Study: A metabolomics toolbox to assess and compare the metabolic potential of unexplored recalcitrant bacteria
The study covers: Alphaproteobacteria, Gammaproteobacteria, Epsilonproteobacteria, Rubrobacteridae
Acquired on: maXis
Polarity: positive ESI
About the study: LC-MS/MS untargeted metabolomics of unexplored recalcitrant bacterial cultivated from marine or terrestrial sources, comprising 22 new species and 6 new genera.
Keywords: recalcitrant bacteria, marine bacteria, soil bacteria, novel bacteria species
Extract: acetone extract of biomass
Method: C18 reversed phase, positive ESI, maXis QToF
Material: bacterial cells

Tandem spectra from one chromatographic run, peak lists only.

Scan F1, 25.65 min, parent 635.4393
strong (>30%): 309.278 635.440
medium (5-30%): 310.282
weak (<5%): 69.070 81.070 83.085 93.070 95.085 97.101 265.252

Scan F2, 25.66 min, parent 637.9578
strong (>30%): 309.279 635.440 635.942 636.443
medium (5-30%): 310.282
weak (<5%): 67.054 69.070 79.054 81.070 83.085 95.085 265.253 311.286

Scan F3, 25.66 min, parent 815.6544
strong (>30%): 815.656
weak (<5%): 648.449

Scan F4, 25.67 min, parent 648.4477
strong (>30%): 648.447
weak (<5%): 309.278

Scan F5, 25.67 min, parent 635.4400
strong (>30%): 309.279 635.440
medium (5-30%): 310.282
weak (<5%): 67.054 69.070 81.070 83.085 95.085 97.101 265.252

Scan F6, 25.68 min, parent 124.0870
strong (>30%): 124.087
medium (5-30%): 62.929 64.927 83.060 122.096
weak (<5%): 121.966

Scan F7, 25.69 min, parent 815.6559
strong (>30%): 815.656
weak (<5%): 648.449

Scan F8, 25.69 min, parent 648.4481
strong (>30%): 648.448
weak (<5%): 309.279

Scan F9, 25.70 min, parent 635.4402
strong (>30%): 635.440
medium (5-30%): 309.279
weak (<5%): 67.054 69.070 81.070 83.085 95.086 97.101 310.282

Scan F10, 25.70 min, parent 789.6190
strong (>30%): 789.619
weak (<5%): 648.449 787.587

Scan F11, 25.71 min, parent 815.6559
strong (>30%): 815.656
weak (<5%): 648.445 648.952

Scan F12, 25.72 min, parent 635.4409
strong (>30%): 635.440
medium (5-30%): 309.279
weak (<5%): 310.282

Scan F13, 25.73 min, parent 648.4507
strong (>30%): 648.448
weak (<5%): 309.279

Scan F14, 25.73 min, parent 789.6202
strong (>30%): 789.620
weak (<5%): 789.532

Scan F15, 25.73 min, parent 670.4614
strong (>30%): 670.461
medium (5-30%): 635.440
weak (<5%): 309.279 635.941 636.445 636.943

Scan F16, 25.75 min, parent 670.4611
strong (>30%): 670.461
weak (<5%): 309.279 635.441 635.943 636.443

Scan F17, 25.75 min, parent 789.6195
strong (>30%): 789.619
weak (<5%): 789.532

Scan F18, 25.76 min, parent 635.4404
strong (>30%): 635.440
weak (<5%): 309.279 310.282

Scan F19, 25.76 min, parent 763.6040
strong (>30%): 763.604
weak (<5%): 626.434 626.936

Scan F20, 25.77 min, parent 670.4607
strong (>30%): 670.461
weak (<5%): 309.279 635.440

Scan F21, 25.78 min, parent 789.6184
strong (>30%): 789.620
weak (<5%): 670.463 670.964

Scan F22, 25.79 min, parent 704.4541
strong (>30%): 670.460 670.962 671.464
medium (5-30%): 671.965
weak (<5%): 672.465

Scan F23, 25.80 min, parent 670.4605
strong (>30%): 670.460
weak (<5%): 309.279

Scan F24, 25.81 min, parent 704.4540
strong (>30%): 670.461 670.963 671.464
medium (5-30%): 671.965
weak (<5%): 672.467

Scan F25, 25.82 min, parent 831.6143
strong (>30%): 831.615
weak (<5%): 829.574 830.077

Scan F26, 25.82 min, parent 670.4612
strong (>30%): 670.461
weak (<5%): 309.279

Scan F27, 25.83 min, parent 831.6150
strong (>30%): 831.615
weak (<5%): 124.086 463.249 829.571 830.073

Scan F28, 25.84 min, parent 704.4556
strong (>30%): 670.462 670.963 671.465
medium (5-30%): 671.965

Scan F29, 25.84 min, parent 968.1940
strong (>30%): 670.461 670.963 671.465
medium (5-30%): 219.061 617.449 671.966 965.722
weak (<5%): 618.455 672.467 965.638 966.647

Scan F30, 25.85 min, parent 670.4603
strong (>30%): 670.462
weak (<5%): 309.279

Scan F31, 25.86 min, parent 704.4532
strong (>30%): 670.461 670.963 671.465
medium (5-30%): 671.967

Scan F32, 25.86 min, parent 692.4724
strong (>30%): 657.453 657.955 692.474
medium (5-30%): 658.456 658.958
weak (<5%): 309.278 659.461 690.001 690.497

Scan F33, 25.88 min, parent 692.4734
strong (>30%): 692.474
medium (5-30%): 657.453 657.955 658.456
weak (<5%): 309.278 658.958 689.997 690.497

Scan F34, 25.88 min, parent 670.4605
strong (>30%): 670.461
weak (<5%): 309.279

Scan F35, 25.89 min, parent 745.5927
strong (>30%): 745.593
weak (<5%): 644.445 644.948 657.453 657.954 658.453 692.474 692.975 693.478 693.980 743.741 743.995

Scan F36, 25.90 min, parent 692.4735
strong (>30%): 692.473
medium (5-30%): 657.452 657.955
weak (<5%): 309.279 658.456 658.956 689.998

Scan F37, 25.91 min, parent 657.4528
strong (>30%): 657.453
weak (<5%): 309.279

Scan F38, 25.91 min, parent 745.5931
strong (>30%): 745.593
medium (5-30%): 692.473
weak (<5%): 657.453 657.955 692.975 693.478 693.979 743.487 743.741 743.992

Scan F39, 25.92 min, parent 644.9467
strong (>30%): 644.947
medium (5-30%): 309.279
weak (<5%): 283.263 310.283

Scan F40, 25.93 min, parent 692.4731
strong (>30%): 692.473
weak (<5%): 309.278 657.452 657.954

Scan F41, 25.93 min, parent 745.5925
strong (>30%): 745.592
medium (5-30%): 692.473 692.975
weak (<5%): 657.452 693.475 693.977 743.491 743.744 743.993

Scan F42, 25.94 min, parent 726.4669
strong (>30%): 692.474 692.976 693.478
medium (5-30%): 693.979
weak (<5%): 657.453 694.481

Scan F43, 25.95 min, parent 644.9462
strong (>30%): 644.945
weak (<5%): 283.263 309.278

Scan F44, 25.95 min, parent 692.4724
strong (>30%): 692.473
weak (<5%): 309.278 657.451

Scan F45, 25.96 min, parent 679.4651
strong (>30%): 679.466
medium (5-30%): 309.278
weak (<5%): 69.069 81.070 83.085 95.086 310.281 311.285 644.445 644.945 648.449 648.949

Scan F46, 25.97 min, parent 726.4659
strong (>30%): 692.474 692.976 693.477
medium (5-30%): 693.979
weak (<5%): 694.480

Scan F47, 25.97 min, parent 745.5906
strong (>30%): 745.593
medium (5-30%): 692.474 692.975 693.477
weak (<5%): 679.464 679.968 680.467 693.978 743.492 743.744 743.992

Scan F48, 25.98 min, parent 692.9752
strong (>30%): 692.975
weak (<5%): 271.150 309.279

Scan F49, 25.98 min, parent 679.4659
strong (>30%): 679.466
medium (5-30%): 309.279
weak (<5%): 69.070 83.085 95.085 310.282

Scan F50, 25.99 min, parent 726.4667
strong (>30%): 692.474 692.976 693.477
medium (5-30%): 693.978
weak (<5%): 694.480

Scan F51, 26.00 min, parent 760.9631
strong (>30%): 692.474 692.976 693.477
medium (5-30%): 693.978
weak (<5%): 694.482

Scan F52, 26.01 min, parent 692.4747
strong (>30%): 692.474
weak (<5%): 271.151 309.278 310.281

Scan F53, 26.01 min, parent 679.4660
strong (>30%): 679.466
medium (5-30%): 309.278
weak (<5%): 69.070 95.086 310.282

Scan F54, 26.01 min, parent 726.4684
strong (>30%): 692.474 692.975 693.477
medium (5-30%): 693.978
weak (<5%): 694.478

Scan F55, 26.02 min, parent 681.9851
strong (>30%): 679.467 679.969 680.470
medium (5-30%): 309.279
weak (<5%): 310.282

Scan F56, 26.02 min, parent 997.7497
strong (>30%): 997.748
weak (<5%): 648.446 648.949 679.465 679.968 692.474 692.976

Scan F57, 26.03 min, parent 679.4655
strong (>30%): 679.466
medium (5-30%): 309.279
weak (<5%): 283.263 310.283

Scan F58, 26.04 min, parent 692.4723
strong (>30%): 692.474
weak (<5%): 309.278

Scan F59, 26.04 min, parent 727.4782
strong (>30%): 692.474 692.976 693.477 727.480
medium (5-30%): 693.979
weak (<5%): 694.480

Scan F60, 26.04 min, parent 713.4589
strong (>30%): 679.466 679.968 680.469
medium (5-30%): 309.279 680.971 711.510
weak (<5%): 681.475 713.467
